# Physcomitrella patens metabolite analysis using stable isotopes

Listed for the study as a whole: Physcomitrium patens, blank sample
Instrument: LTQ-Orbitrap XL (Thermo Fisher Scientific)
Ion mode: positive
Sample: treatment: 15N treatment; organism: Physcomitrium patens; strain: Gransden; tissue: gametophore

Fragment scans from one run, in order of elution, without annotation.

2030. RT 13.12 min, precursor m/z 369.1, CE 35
239.1 | 100.0
221.1 | 36.0
207.2 | 19.2
203.1 | 17.5
307.2 | 17.5
238.3 | 16.7
251.1 | 15.0
351.1 | 10.8
240.1 | 9.9
177.1 | 5.6
159.1 | 5.2
206.2 | 4.8
306.2 | 4.4
250.3 | 4.3
220.1 | 3.8
222.2 | 3.3
350.1 | 3.0

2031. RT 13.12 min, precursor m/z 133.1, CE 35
87.1 | 100.0

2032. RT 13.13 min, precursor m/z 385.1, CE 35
205.1 | 100.0
223.0 | 11.7
204.3 | 9.3
367.1 | 7.4
159.1 | 4.0

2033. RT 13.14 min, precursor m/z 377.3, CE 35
247.2 | 100.0
317.2 | 74.0
253.3 | 20.8
289.3 | 19.7
246.3 | 10.9
316.3 | 8.3
183.3 | 6.8
254.2 | 5.0
313.3 | 4.5

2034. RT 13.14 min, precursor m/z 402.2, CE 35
384.9 | 100.0
366.9 | 35.1
384.2 | 26.2
387.0 | 4.4

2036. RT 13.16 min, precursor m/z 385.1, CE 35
205.1 | 100.0
204.2 | 34.0
223.1 | 11.7
367.1 | 6.9
206.2 | 5.9
203.2 | 5.1
222.2 | 4.2
159.1 | 4.1

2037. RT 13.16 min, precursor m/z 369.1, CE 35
239.1 | 100.0
207.1 | 30.1
221.1 | 28.5
307.2 | 17.3
251.1 | 14.5
203.1 | 11.8
351.1 | 9.2
177.1 | 6.3
159.1 | 3.9

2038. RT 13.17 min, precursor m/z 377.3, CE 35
247.1 | 100.0
317.1 | 86.6
253.2 | 22.4
289.2 | 22.0
246.3 | 10.0
183.3 | 7.1
313.2 | 5.9
254.3 | 5.0

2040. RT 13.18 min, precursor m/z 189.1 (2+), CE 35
157.0 | 100.0
180.0 | 44.3
143.1 | 6.7
171.1 | 3.8

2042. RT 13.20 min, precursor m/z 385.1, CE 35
205.1 | 100.0
204.2 | 39.4
223.1 | 11.8
367.2 | 7.5
206.1 | 7.3
203.3 | 5.2
159.2 | 5.1
222.2 | 4.5
366.4 | 4.3

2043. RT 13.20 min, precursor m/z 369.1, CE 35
239.1 | 100.0
221.0 | 30.6
207.2 | 18.7
307.2 | 17.7
251.1 | 17.6
203.2 | 14.4
351.2 | 11.6
177.2 | 5.4
159.1 | 3.2

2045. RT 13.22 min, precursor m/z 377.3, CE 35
247.1 | 100.0
317.1 | 73.1
253.3 | 18.0
289.1 | 16.4
313.3 | 8.0
183.1 | 6.5
359.1 | 5.4
254.3 | 5.1
336.0 | 3.4

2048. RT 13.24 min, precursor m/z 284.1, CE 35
266.9 | 100.0
266.3 | 23.8
265.2 | 16.4
105.0 | 8.3
195.1 | 7.8
163.0 | 4.9
267.9 | 4.5
180.1 | 4.3
239.1 | 3.3

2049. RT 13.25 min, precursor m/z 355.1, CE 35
225.1 | 100.0
207.1 | 25.5
267.2 | 9.7
337.1 | 9.3
310.1 | 3.6
135.0 | 3.1

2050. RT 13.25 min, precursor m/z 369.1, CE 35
239.1 | 100.0
221.1 | 27.1
307.2 | 15.8
351.1 | 14.7
251.1 | 14.2
203.1 | 11.6
207.2 | 7.8
177.1 | 5.2
159.0 | 3.4
327.4 | 3.2

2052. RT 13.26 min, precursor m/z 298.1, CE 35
262.9 | 100.0
231.0 | 19.2
248.8 | 14.1
238.2 | 9.7
239.3 | 9.4
168.2 | 5.0
280.1 | 4.9
282.2 | 4.5
105.0 | 3.3

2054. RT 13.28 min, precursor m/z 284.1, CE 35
267.0 | 100.0
266.3 | 31.4
265.1 | 14.0
195.0 | 10.3
105.1 | 9.1
163.1 | 5.5
180.1 | 4.2

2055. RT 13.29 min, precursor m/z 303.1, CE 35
123.1 | 100.0
181.1 | 12.9
287.1 | 10.0
242.3 | 7.9
285.0 | 5.8
261.9 | 4.2

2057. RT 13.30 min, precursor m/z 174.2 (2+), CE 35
165.1 | 100.0
144.0 | 14.7
257.2 | 11.5
275.3 | 11.2
165.7 | 5.0

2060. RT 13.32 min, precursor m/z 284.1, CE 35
266.8 | 100.0
105.0 | 8.4
265.2 | 5.3
163.0 | 4.8
195.0 | 3.6
180.2 | 3.4

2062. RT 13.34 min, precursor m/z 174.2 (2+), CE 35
165.1 | 100.0
144.1 | 15.2
275.3 | 11.4
257.2 | 10.8

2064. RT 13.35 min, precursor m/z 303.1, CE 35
123.0 | 100.0
181.2 | 16.7
287.0 | 12.5
285.1 | 7.5
261.9 | 4.6
242.3 | 4.5
257.1 | 3.2

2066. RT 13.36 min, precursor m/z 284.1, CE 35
266.9 | 100.0
266.3 | 18.8
265.2 | 10.3
105.1 | 8.3
180.1 | 5.6
163.0 | 5.0
268.0 | 3.2

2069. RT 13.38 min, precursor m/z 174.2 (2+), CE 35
165.2 | 100.0
144.1 | 17.3
257.2 | 11.7
275.4 | 10.1

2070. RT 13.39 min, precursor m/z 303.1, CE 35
123.0 | 100.0
181.1 | 13.9
287.1 | 8.0
285.2 | 3.8
262.0 | 3.3

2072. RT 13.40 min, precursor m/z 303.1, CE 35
123.0 | 100.0
122.1 | 29.5
181.1 | 14.4
241.2 | 4.5
285.2 | 4.3
287.0 | 3.8

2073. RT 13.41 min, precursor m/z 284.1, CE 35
266.8 | 100.0
266.1 | 18.0
105.0 | 13.9
239.3 | 6.1
268.2 | 4.0
163.1 | 3.4
180.1 | 3.4
243.0 | 3.2

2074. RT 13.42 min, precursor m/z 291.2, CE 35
115.2 | 100.0
273.2 | 5.8

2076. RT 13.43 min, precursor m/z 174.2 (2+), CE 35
165.2 | 100.0
144.1 | 13.4
275.3 | 11.2
257.2 | 9.1
132.1 | 4.6
274.4 | 3.1

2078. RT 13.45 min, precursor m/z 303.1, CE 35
123.0 | 100.0
122.2 | 29.3
181.1 | 16.3
287.0 | 4.0

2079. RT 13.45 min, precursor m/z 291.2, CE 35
115.1 | 100.0
273.1 | 6.2

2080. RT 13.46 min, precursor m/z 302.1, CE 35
122.0 | 100.0
181.1 | 11.6
260.8 | 9.5
283.9 | 7.8
241.2 | 7.6
293.0 | 3.4
278.5 | 3.1

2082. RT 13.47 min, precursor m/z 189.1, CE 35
171.1 | 100.0
157.1 | 3.2

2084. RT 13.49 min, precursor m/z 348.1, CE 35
169.0 | 100.0
287.1 | 26.5
151.1 | 23.6
123.1 | 17.1
229.2 | 9.5
180.1 | 9.2
186.0 | 8.2
330.8 | 7.1
288.3 | 6.4
257.2 | 5.3
231.2 | 4.2
170.2 | 3.7
329.0 | 3.3

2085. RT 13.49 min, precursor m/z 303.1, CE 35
123.0 | 100.0
181.1 | 12.2
287.0 | 8.6
285.2 | 5.5
261.9 | 3.6
257.0 | 3.6

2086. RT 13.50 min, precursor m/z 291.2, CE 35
115.1 | 100.0
273.0 | 4.7

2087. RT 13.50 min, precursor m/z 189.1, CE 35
171.1 | 100.0
157.1 | 3.1

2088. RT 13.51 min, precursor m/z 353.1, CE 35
223.1 | 100.0
335.1 | 29.8
205.1 | 29.5
253.1 | 13.4
123.1 | 9.9
312.0 | 3.1

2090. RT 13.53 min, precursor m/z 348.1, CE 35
169.1 | 100.0
287.2 | 52.6
229.3 | 27.4
151.1 | 23.4
123.1 | 16.5
257.1 | 14.2
180.1 | 10.4
288.3 | 9.5
330.8 | 8.2
186.1 | 7.7
231.2 | 7.2
269.4 | 3.7
170.1 | 3.6
197.1 | 3.4
230.3 | 3.4
215.2 | 3.3

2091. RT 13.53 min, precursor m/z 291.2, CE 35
115.1 | 100.0
273.1 | 3.8
